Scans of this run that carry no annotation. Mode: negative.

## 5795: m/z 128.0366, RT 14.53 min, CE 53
ms2 <- data.frame(mz = c(58.971, 62.638, 63.269, 68.124, 122.792, 128.037),
  intensity = c(56, 48, 50, 62, 51, 100))

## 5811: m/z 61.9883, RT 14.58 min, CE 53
ms2 <- data.frame(mz = c(61.988),
  intensity = c(100))

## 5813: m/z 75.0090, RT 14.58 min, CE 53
ms2 <- data.frame(mz = c(55.295, 60.606, 67.739, 75.009),
  intensity = c(7, 8, 9, 100))

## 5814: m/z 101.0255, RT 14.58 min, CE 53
ms2 <- data.frame(mz = c(55.247, 59.014, 73.030, 101.025),
  intensity = c(36, 45, 100, 59))

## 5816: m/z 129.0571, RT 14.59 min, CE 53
ms2 <- data.frame(mz = c(51.561, 57.871, 71.401, 84.944, 86.340, 91.462, 96.294, 126.511),
  intensity = c(39, 45, 49, 100, 53, 57, 53, 57))

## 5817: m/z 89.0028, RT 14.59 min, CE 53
ms2 <- data.frame(mz = c(71.014, 87.009),
  intensity = c(100, 54))

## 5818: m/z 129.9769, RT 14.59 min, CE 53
ms2 <- data.frame(mz = c(50.427, 61.988, 76.554, 82.517, 88.597, 99.382, 108.862),
  intensity = c(30, 100, 29, 33, 28, 29, 37))

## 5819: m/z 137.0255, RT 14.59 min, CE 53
ms2 <- data.frame(mz = c(52.711, 54.439, 60.684, 61.813, 93.036, 102.213, 105.856, 124.202),
  intensity = c(13, 15, 14, 17, 100, 17, 18, 18))

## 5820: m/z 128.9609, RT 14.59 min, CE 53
ms2 <- data.frame(mz = c(51.029, 65.057, 68.091, 84.944, 90.925, 91.977, 106.865),
  intensity = c(79, 74, 71, 100, 77, 83, 74))

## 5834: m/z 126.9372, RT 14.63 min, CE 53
ms2 <- data.frame(mz = c(56.071, 60.000, 80.114, 82.947, 92.123, 94.882, 102.023),
  intensity = c(35, 42, 58, 100, 46, 43, 48))

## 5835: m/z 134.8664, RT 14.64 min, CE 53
ms2 <- data.frame(mz = c(68.952, 75.009, 89.025, 134.867),
  intensity = c(6, 15, 11, 100))

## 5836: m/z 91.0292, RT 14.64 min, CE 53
ms2 <- data.frame(mz = c(52.968, 58.415, 59.145, 60.078, 62.523, 68.805, 91.030),
  intensity = c(29, 27, 25, 29, 28, 29, 100))

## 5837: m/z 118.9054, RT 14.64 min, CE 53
ms2 <- data.frame(mz = c(63.388, 64.868, 80.701),
  intensity = c(100, 76, 81))

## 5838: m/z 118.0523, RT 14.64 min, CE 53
ms2 <- data.frame(mz = c(51.039, 51.908, 72.009, 74.025, 88.892, 93.924, 109.952),
  intensity = c(55, 54, 79, 100, 57, 60, 73))

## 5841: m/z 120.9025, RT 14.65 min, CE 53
ms2 <- data.frame(mz = c(60.896, 91.975, 97.897),
  intensity = c(57, 100, 71))

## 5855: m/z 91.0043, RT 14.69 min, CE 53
ms2 <- data.frame(mz = c(78.571),
  intensity = c(100))

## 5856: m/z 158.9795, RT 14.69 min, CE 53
ms2 <- data.frame(mz = c(50.574, 50.691, 51.792, 60.557, 77.655, 90.643, 97.429, 102.990, 130.985),
  intensity = c(11, 10, 12, 11, 12, 12, 16, 100, 85))

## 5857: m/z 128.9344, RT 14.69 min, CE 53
ms2 <- data.frame(mz = c(56.192, 61.326, 65.543, 71.414, 84.943, 90.173, 93.475, 100.155),
  intensity = c(37, 46, 43, 43, 100, 42, 52, 49))

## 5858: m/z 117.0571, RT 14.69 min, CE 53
ms2 <- data.frame(mz = c(71.050, 73.030, 96.052, 99.927, 103.073),
  intensity = c(29, 51, 33, 100, 29))

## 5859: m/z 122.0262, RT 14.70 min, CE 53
ms2 <- data.frame(mz = c(92.066, 94.030, 112.118, 122.026),
  intensity = c(45, 97, 47, 100))

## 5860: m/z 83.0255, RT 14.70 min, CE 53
ms2 <- data.frame(mz = c(50.221, 51.117, 51.270, 53.554, 59.349, 66.202, 70.780, 83.026),
  intensity = c(45, 43, 51, 49, 50, 56, 62, 100))

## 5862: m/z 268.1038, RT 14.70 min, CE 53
ms2 <- data.frame(mz = c(59.803, 117.722, 129.847, 142.663, 158.252, 164.154),
  intensity = c(85, 90, 94, 90, 98, 100))

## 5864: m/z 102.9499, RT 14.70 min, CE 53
ms2 <- data.frame(mz = c(57.034, 59.014, 73.030),
  intensity = c(38, 100, 89))

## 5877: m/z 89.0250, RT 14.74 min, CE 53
ms2 <- data.frame(mz = c(71.014, 87.009, 89.025),
  intensity = c(3, 2, 100))

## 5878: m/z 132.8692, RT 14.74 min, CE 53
ms2 <- data.frame(mz = c(52.901, 56.551, 63.841, 122.237, 132.869),
  intensity = c(7, 7, 8, 9, 100))

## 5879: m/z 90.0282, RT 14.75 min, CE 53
ms2 <- data.frame(mz = c(52.014, 53.806, 70.810, 81.462, 90.028),
  intensity = c(4, 4, 5, 5, 100))

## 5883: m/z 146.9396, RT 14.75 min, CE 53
ms2 <- data.frame(mz = c(61.988, 87.926, 89.025, 102.950),
  intensity = c(100, 4, 5, 4))

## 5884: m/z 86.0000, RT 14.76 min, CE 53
ms2 <- data.frame(mz = c(53.146, 54.223, 57.593, 62.534, 77.248, 86.000),
  intensity = c(30, 36, 35, 29, 33, 100))

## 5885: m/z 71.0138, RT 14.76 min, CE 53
ms2 <- data.frame(mz = c(58.278, 71.014),
  intensity = c(45, 100))

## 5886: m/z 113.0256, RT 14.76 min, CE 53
ms2 <- data.frame(mz = c(55.917, 68.996, 73.755, 85.030),
  intensity = c(8, 100, 10, 18))

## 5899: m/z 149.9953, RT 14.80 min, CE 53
ms2 <- data.frame(mz = c(51.475, 75.628, 82.204, 90.899, 115.957, 141.763, 149.996),
  intensity = c(61, 68, 72, 72, 73, 95, 100))

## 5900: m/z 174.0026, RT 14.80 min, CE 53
ms2 <- data.frame(mz = c(61.988, 69.055, 72.946, 89.025, 91.973, 112.009),
  intensity = c(100, 3, 4, 4, 4, 4))

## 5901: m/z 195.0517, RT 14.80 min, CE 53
ms2 <- data.frame(mz = c(75.009, 82.975, 127.893, 195.051),
  intensity = c(100, 34, 36, 52))

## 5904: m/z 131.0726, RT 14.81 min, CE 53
ms2 <- data.frame(mz = c(52.971, 74.994, 85.067, 102.990, 131.073),
  intensity = c(57, 93, 77, 71, 100))

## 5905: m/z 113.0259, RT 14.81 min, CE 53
ms2 <- data.frame(mz = c(50.882, 54.371, 56.893, 68.996, 74.666, 85.030, 107.313),
  intensity = c(14, 13, 14, 100, 15, 24, 19))

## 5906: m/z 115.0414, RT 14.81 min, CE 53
ms2 <- data.frame(mz = c(59.254, 73.472),
  intensity = c(77, 100))

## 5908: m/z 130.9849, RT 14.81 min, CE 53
ms2 <- data.frame(mz = c(80.973, 87.046, 102.990),
  intensity = c(60, 61, 100))

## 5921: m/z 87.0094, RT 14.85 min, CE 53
ms2 <- data.frame(mz = c(50.023, 87.009),
  intensity = c(13, 100))

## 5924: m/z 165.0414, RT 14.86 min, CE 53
ms2 <- data.frame(mz = c(50.647, 51.583, 51.773, 52.724, 71.301, 71.430, 75.009, 119.944),
  intensity = c(77, 74, 81, 72, 79, 76, 100, 89))

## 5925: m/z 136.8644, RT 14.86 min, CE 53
ms2 <- data.frame(mz = c(52.894, 65.999, 93.036, 136.864),
  intensity = c(23, 29, 96, 100))

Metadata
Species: Rattus norvegicus
MS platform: Thermo Q Exactive Orbitrap
Study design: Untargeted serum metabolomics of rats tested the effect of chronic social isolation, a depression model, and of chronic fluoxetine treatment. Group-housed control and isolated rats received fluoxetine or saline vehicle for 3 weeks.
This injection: health: chronic social isolation (depression model); time: 3 weeks treatment; material: serum; treatment: vehicle (saline); group: Chronic social isolation
Project: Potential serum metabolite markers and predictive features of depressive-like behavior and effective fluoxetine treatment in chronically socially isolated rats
